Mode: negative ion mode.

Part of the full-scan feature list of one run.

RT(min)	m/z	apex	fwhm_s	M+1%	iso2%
8.86	195.811	1.1e1	6	-	-
8.86	160.899	4.1e0	5	-	-
8.86	126.882	3.9e0	5	-	-
8.86	288.766	3.0e0	3	-	-
8.87	132.906	4.0e0	5	-	-
8.87	542.724	3.0e0	5	-	-
8.88	125.871	3.4e1	8	-	-
8.88	133.909	3.0e0	5	-	-
8.89	142.947	4.2e0	4	-	-
8.90	164.841	9.4e0	6	-	-
8.90	187.852	7.3e0	5	-	-
8.90	112.981	7.1e0	7	-	-
8.91	197.803	1.0e1	5	-	-
8.91	133.909	3.0e0	5	-	-
8.92	178.975	1.3e1	4	-	-
8.92	129.871	9.1e0	5	-	-
8.92	179.841	6.4e0	3	-	-
8.94	100.931	2.1e1	4	-	-
8.94	528.097	1.5e1	2	-	-
8.94	114.934	1.4e1	7	-	-
8.94	118.989	1.0e1	5	-	-
8.95	502.080	1.3e1	5	-	-
8.96	510.027	2.2e1	3	-	-
8.96	135.898	1.0e1	3	-	-
8.96	272.792	8.1e0	5	-	-
8.96	647.005	1.7e1	4	-	-
8.96	172.870	1.1e1	3	-	-
8.96	101.932	1.0e1	4	-	-
8.97	556.007	1.4e1	6	-	-
8.97	112.988	7.9e0	10	-	-
8.97	522.066	7.1e0	6	-	-
8.97	693.341	6.1e0	5	-	-
8.98	103.918	1.5e1	8	-	-
8.98	647.315	1.1e1	4	-	-
8.98	678.002	6.7e0	5	-	-
8.99	134.985	1.1e1	2	-	-
8.99	485.274	5.1e0	4	-	-
9.00	125.930	1.7e1	7	-	-
9.00	195.808	1.2e1	8	-	-
9.01	117.929	2.0e1	5	-	-
9.01	168.834	9.1e0	7	-	-
9.02	511.085	1.9e1	2	-	-
9.02	122.893	6.1e0	4	-	-
9.02	128.881	5.1e0	5	-	-
9.03	100.932	2.5e1	12	-	-
9.04	125.876	3.3e1	9	-	-
9.04	160.839	1.4e1	9	-	-
9.04	162.839	9.1e0	5	-	-
9.05	157.865	6.5e0	6	-	-
9.06	647.003	1.2e1	4	-	-
9.06	123.901	8.1e0	4	-	-
9.07	100.928	2.3e1	4	-	-
9.07	127.869	2.1e1	9	-	-
9.07	221.147	1.4e1	5	-	-
9.07	510.042	9.1e0	6	-	-
9.07	125.873	3.0e1	10	-	-
9.07	183.016	1.0e1	5	-	-
9.09	160.845	1.9e1	9	-	-
9.11	236.103	1.4e1	7	-	-
9.11	378.764	5.1e0	5	-	-
9.11	150.908	4.1e0	8	-	-
9.12	118.923	9.1e0	5	-	-
9.12	112.984	8.1e0	6	-	-
9.12	122.895	8.1e0	5	-	-
9.12	134.894	1.9e1	11	-	-
9.13	163.859	1.2e1	5	-	-
9.13	172.867	6.0e0	7	-	-
9.16	170.833	1.1e1	4	-	-
9.16	101.929	7.1e0	3	-	-
9.16	168.825	3.0e0	4	-	-
9.18	125.930	1.7e1	3	-	-
9.18	127.935	2.5e0	3	-	-
9.18	134.986	1.3e1	6	-	-
9.18	207.841	8.1e0	3	-	-
9.19	145.930	1.2e1	7	-	-
9.19	136.895	6.1e0	5	-	-
9.20	172.831	1.1e1	4	-	-
9.21	173.869	1.2e1	5	-	-
9.21	159.862	9.1e0	4	-	-
9.21	184.864	5.1e0	2	-	-
9.22	118.927	1.0e1	2	-	-
9.22	215.865	8.1e0	5	-	-
9.23	160.847	1.7e1	5	-	-
9.23	146.937	1.5e1	6	-	-
9.23	100.935	2.0e1	3	-	-
9.25	127.865	2.0e1	3	-	-
9.25	162.841	1.2e1	8	-	-
9.25	112.984	7.1e0	7	-	-
9.27	159.872	1.2e1	6	-	-
9.28	173.867	1.4e1	5	-	-
9.28	199.856	1.0e1	4	-	-
9.28	174.880	1.0e1	4	-	-
9.29	531.084	2.7e1	5	-	-
9.30	118.990	7.6e0	3	-	-
9.31	206.969	1.8e1	5	-	-
9.31	368.976	1.1e1	4	-	-
9.31	143.863	8.1e0	5	-	-
9.31	172.829	8.1e0	4	-	-
9.31	796.921	3.0e0	4	-	-
9.32	129.875	5.2e0	4	-	-
9.32	522.047	4.1e0	5	-	-
9.33	293.169	9.5e0	2	-	-
9.34	100.934	2.7e1	4	-	-
9.34	162.837	1.4e1	4	-	-
9.34	114.933	1.1e1	3	-	-
9.34	556.005	1.0e1	5	-	-
9.34	520.035	6.8e0	4	-	-
9.35	199.853	1.7e1	3	-	-
9.35	112.989	9.1e0	4	-	-
9.37	143.994	4.1e0	5	-	-
9.38	164.833	6.2e0	4	-	-
9.38	218.983	4.1e0	3	-	-
9.39	207.837	1.3e1	4	-	-
9.39	135.898	1.2e1	4	-	-
9.39	272.790	6.1e0	3	-	-
9.39	136.896	1.1e1	2	-	-
9.41	173.872	1.4e1	6	-	-
9.41	155.861	4.1e0	4	-	-
9.42	160.842	2.0e1	7	-	-
9.42	141.868	9.1e0	12	-	-
9.43	161.862	1.7e1	7	-	-
9.43	134.985	1.1e1	7	-	-
9.43	175.885	4.1e0	7	-	-
9.43	223.830	3.0e0	4	-	-
9.44	368.970	3.6e1	8	-	-
9.44	114.936	1.6e1	3	-	-
9.44	221.146	5.1e0	6	-	-
9.44	123.901	5.1e0	3	-	-
9.45	100.930	2.8e1	6	-	-
9.45	117.928	2.3e1	30	-	-
9.45	218.981	5.1e0	3	-	-
9.45	118.921	1.0e1	2	-	-
9.45	1869.785	2.0e0	3	-	-
9.46	206.970	1.6e1	7	-	-
9.46	103.921	1.4e1	5	-	-
9.46	783.491	2.0e0	5	-	-
9.47	159.871	1.6e1	6	-	-
9.47	163.852	9.1e0	4	-	-
9.48	183.017	2.0e1	7	-	-
9.48	145.882	2.0e0	5	-	-
9.49	134.894	2.1e1	15	-	-
9.49	178.866	8.1e0	2	-	-
9.49	157.862	7.1e0	4	-	-
9.50	125.926	1.6e1	7	-	-
9.50	190.920	8.1e0	4	-	-
9.50	123.896	4.5e0	4	-	-
9.50	127.869	2.2e1	15	-	-
9.50	199.805	1.6e1	5	-	-
9.50	129.866	4.1e0	3	-	-
9.51	114.936	1.5e1	6	-	-
9.51	112.983	8.1e0	4	-	-
9.51	150.898	6.1e0	4	-	-
9.52	160.845	2.2e1	5	-	-
9.52	162.983	1.4e1	8	-	-
9.52	171.873	5.1e0	4	-	-
9.52	221.843	3.0e0	6	-	-
9.53	206.973	1.6e1	8	-	-
9.54	136.886	1.0e1	5	-	-
9.54	127.912	3.0e0	5	-	-
9.55	306.834	2.0e0	5	-	-
9.56	103.922	1.7e1	10	-	-
9.57	127.872	2.0e1	5	-	-
9.57	339.181	9.1e0	6	-	-
9.57	135.894	8.1e0	4	-	-
9.57	112.989	5.1e0	4	-	-
9.57	165.856	5.1e0	4	-	-
9.57	201.851	3.0e0	6	-	-
9.57	1188.311	2.0e0	4	-	-
9.58	114.929	9.1e0	4	-	-
9.58	339.205	9.1e0	4	-	-
9.59	103.918	1.4e1	5	-	-
9.59	210.826	3.0e0	4	-	-
9.60	169.905	5.0e0	3	-	-
9.60	160.916	3.0e0	4	-	-
9.60	576.688	2.0e0	4	-	-
9.61	218.981	4.1e0	4	-	-
9.61	635.590	3.0e0	3	-	-
9.61	170.833	1.6e1	4	-	-
9.61	183.014	1.2e1	5	-	-
9.61	122.896	8.6e0	5	-	-
9.61	187.981	8.1e0	6	-	-
9.61	129.869	7.1e0	3	-	-
9.61	137.901	5.3e0	4	-	-
9.62	125.928	1.4e1	3	-	-
9.62	187.849	8.1e0	5	-	-
9.62	164.832	7.1e0	5	-	-
9.62	147.890	4.1e0	3	-	-
9.62	300.879	4.1e0	6	-	-
9.62	128.932	3.0e0	4	-	-
9.63	168.836	1.0e1	7	-	-
9.63	101.935	8.1e0	5	-	-
9.64	160.839	2.1e1	5	-	-
9.64	272.787	8.7e0	9	-	-
9.64	120.905	3.0e0	4	-	-
9.65	201.801	4.1e0	5	-	-
9.66	197.808	1.9e1	6	-	-
9.66	141.870	1.2e1	5	-	-
9.66	206.818	3.0e0	4	-	-
9.67	263.863	5.1e0	5	-	-
9.67	741.451	4.1e0	4	-	-
